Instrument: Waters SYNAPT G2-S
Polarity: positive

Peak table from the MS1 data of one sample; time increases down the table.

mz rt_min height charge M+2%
776.4839 11.34 1.8e3 - -
742.4771 11.40 2.5e3 - -
704.4446 11.40 1.9e3 - -
725.4559 11.48 2.5e3 - -
763.2953 11.48 2.1e3 - -
718.6105 11.48 2.0e3 - -
782.4962 11.48 1.9e3 - -
832.5718 11.60 2.0e3 - -
708.5096 11.74 1.9e5 1 10
663.4517 11.74 1.5e5 1 10
685.4335 11.74 1.3e5 1 9
701.4076 11.74 4.5e4 1 -
607.3892 11.74 3.3e4 1 -
495.2646 11.74 3.1e4 1 -
551.3268 11.74 2.0e4 - -
736.5404 11.74 1.1e4 1 -
830.5641 11.88 4.0e3 - -
804.5486 11.88 2.1e3 - -
772.5820 11.88 1.7e3 - -
757.4890 11.88 1.7e3 - -
848.5549 11.96 7.9e3 1 -
811.6020 12.02 9.8e3 - -
735.4834 12.02 1.8e3 - -
340.3573 12.16 7.5e4 - -
735.4736 12.16 2.9e3 - -
720.6261 12.22 2.2e3 - -
719.5040 12.22 1.8e3 - -
722.6424 12.30 7.5e3 - -
694.6114 12.30 3.4e3 1 -
758.5730 12.30 2.2e3 - -
279.0933 12.44 1.9e3 - -
689.5457 12.55 9.5e3 1 -
780.5515 12.63 1.4e4 1 -
722.6427 12.63 1.2e4 1 -
712.6229 12.63 9.4e3 1 -
705.5206 12.63 8.7e3 1 -
715.5400 12.63 7.7e3 1 -
802.5333 12.63 6.3e3 1 -
818.5081 12.63 4.1e3 1 -
834.5906 12.77 3.2e3 1 -
789.6086 12.97 2.4e3 - -
124.0872 13.25 1.0e4 - -
734.4625 13.25 2.0e3 - -
758.5754 13.25 1.8e3 - -
103.9559 13.31 1.3e4 - -
144.9825 13.31 7.4e3 - -
736.5500 13.31 6.4e3 - -
105.9541 13.31 6.2e3 - -
847.5304 13.31 3.9e3 - -
146.9807 13.31 3.5e3 - -
229.1413 13.31 2.8e3 - -
217.1050 13.31 2.1e3 - -
230.1401 13.31 2.0e3 - -
759.5747 13.39 2.6e3 - -
814.5257 13.39 2.1e3 - -
803.5546 13.39 2.0e3 - -
782.5665 13.45 8.6e5 1 11
808.5812 13.45 6.2e5 1 23
786.5992 13.45 4.8e5 1 22
760.5834 13.45 4.2e5 1 11
806.5668 13.45 4.1e5 1 -
804.5498 13.45 3.6e5 1 -
828.5501 13.45 2.9e5 1 -
824.5551 13.45 2.1e5 - -
798.5392 13.45 1.8e5 - -
844.5238 13.45 1.6e5 1 -
830.5627 13.45 1.5e5 - -
756.5512 13.45 6.9e4 1 -
832.5798 13.45 6.7e4 1 -
780.5497 13.45 4.2e4 1 -
800.5430 13.45 4.0e4 - -
813.6827 13.45 3.9e4 - -
778.5336 13.45 3.8e4 - -
834.5952 13.45 3.7e4 1 -
725.5542 13.45 3.3e4 - -
703.5725 13.45 3.1e4 1 -
734.5675 13.45 2.7e4 - -
787.6660 13.45 2.3e4 - -
184.0733 13.45 1.8e4 - -
802.5346 13.45 1.8e4 1 -
768.5536 13.45 1.7e4 - -
764.5216 13.45 1.3e4 - -
793.5565 13.45 1.3e4 - -
818.5648 13.45 8.6e3 - -
812.5153 13.45 6.9e3 - -
111.9686 13.60 4.1e3 - -
115.9798 13.60 2.2e3 - -
113.9641 13.65 7.9e4 1 -
241.8841 13.73 5.4e3 - -
213.8891 13.73 3.8e3 1 18
131.9301 13.79 7.9e3 - -
133.9279 13.79 3.5e3 - -
217.8600 13.79 1.7e3 - -
258.8863 13.87 2.2e3 - -
262.8578 13.99 3.4e3 - -
275.8889 14.07 2.3e3 - -
138.9900 14.07 2.0e3 - -
411.7562 14.20 2.4e3 1 -
